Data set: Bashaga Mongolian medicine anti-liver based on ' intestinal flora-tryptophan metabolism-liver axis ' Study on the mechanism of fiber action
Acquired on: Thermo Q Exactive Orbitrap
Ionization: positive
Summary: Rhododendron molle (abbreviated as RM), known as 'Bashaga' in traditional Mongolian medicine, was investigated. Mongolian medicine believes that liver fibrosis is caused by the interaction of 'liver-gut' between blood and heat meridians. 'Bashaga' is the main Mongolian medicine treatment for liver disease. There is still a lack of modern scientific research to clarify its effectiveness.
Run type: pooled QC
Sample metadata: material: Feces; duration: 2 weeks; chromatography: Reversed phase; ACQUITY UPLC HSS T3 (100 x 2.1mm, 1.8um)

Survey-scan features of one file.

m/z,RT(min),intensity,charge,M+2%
630.4186,9.93,4.0e5,3,-
384.3838,9.93,3.6e5,-,-
603.0528,9.93,3.3e5,-,-
601.0671,9.93,2.6e5,-,-
681.4584,9.93,2.2e5,-,-
442.3073,9.96,1.7e6,-,-
464.2900,9.96,1.6e6,-,-
443.3150,9.96,1.6e6,-,-
497.3605,9.96,1.5e6,-,-
455.3502,9.96,1.5e6,-,-
848.5574,9.96,1.4e6,2,-
399.2719,9.96,1.4e6,-,-
441.3000,9.96,1.3e6,-,-
415.3573,9.96,1.3e6,-,-
893.0857,9.96,1.2e6,-,-
851.0349,9.96,1.2e6,2,-
873.0481,9.96,1.1e6,2,-
602.4329,9.96,1.0e6,-,-
423.3259,9.96,9.2e5,-,-
191.1068,9.96,8.3e5,-,-
895.0605,9.96,7.6e5,-,-
151.0756,9.96,5.1e5,-,-
490.3095,9.96,4.3e5,2,-
286.9065,9.96,4.2e5,-,-
632.0700,9.96,3.6e5,3,-
201.2353,9.96,3.5e5,-,-
646.7446,9.96,2.7e5,3,-
830.5259,9.96,1.8e5,-,-
446.2646,10.00,1.4e6,2,-
342.3004,10.00,4.1e5,-,-
205.1226,10.00,3.2e5,-,-
510.3923,10.00,3.1e5,-,-
199.1696,10.00,2.9e5,-,-
784.0227,10.00,2.6e5,-,-
826.5442,10.03,1.7e6,2,-
314.3054,10.03,1.6e6,-,-
355.2458,10.03,1.2e6,-,-
294.2793,10.03,1.2e6,-,-
829.0217,10.03,1.2e6,1,-
350.2903,10.03,1.0e6,-,-
333.2635,10.03,6.0e5,-,-
832.0001,10.03,5.5e5,-,-
602.7196,10.03,3.0e5,-,-
409.3468,10.07,1.7e6,1,-
427.3575,10.07,1.4e6,1,-
380.3160,10.07,5.8e5,-,-
470.3363,10.10,8.5e5,-,-
282.9105,10.10,5.3e5,-,-
451.3188,10.10,5.0e5,-,-
142.9837,10.10,4.9e5,-,-
309.2790,10.10,3.2e5,-,-
120.5276,10.10,2.8e5,-,-
445.3675,10.10,2.5e5,-,-
782.5179,10.14,2.1e6,2,-
760.5052,10.14,1.9e6,2,-
804.5314,10.14,1.7e6,2,-
425.3419,10.14,1.7e6,-,-
829.5236,10.14,1.4e6,-,-
807.0090,10.14,1.4e6,2,-
784.9960,10.14,1.3e6,2,-
762.9826,10.14,1.1e6,2,-
718.9563,10.14,1.0e6,2,-
740.9693,10.14,1.0e6,2,-
443.3523,10.14,8.7e5,-,-
809.4858,10.14,8.6e5,2,-
831.4990,10.14,8.4e5,-,-
429.3366,10.14,8.0e5,-,-
787.4736,10.14,7.8e5,2,-
891.5208,10.14,6.0e5,-,-
696.9430,10.14,5.8e5,2,-
765.4601,10.14,5.5e5,2,-
407.3309,10.14,5.5e5,-,-
743.4467,10.14,5.2e5,-,-
133.0332,10.14,4.9e5,-,-
721.4340,10.14,2.9e5,2,-
443.8077,10.14,2.6e5,-,-
556.4058,10.14,2.4e5,-,-
483.3086,10.14,2.2e5,-,-
605.3137,10.14,2.0e5,-,-
293.2113,10.14,2.0e5,-,-
716.4440,10.14,1.6e5,-,-
738.4920,10.18,1.5e6,2,-
440.2897,10.18,1.3e6,-,-
716.4785,10.18,9.3e5,2,-
133.5303,10.18,7.8e5,-,-
596.4017,10.18,7.6e5,-,-
397.3469,10.18,6.3e5,-,-
140.9857,10.18,6.1e5,-,-
573.4516,10.18,5.9e5,-,-
198.0175,10.18,5.0e5,-,-
600.3589,10.18,4.8e5,-,-
130.1639,10.18,4.7e5,-,-
111.0166,10.18,4.4e5,-,-
517.2908,10.18,3.9e5,-,-
171.9932,10.18,3.8e5,-,-
716.5656,10.18,3.8e5,-,-
160.9839,10.18,3.6e5,-,-
108.0233,10.18,3.3e5,-,-
100.0117,10.18,3.2e5,-,-
125.9645,10.18,2.2e5,-,-
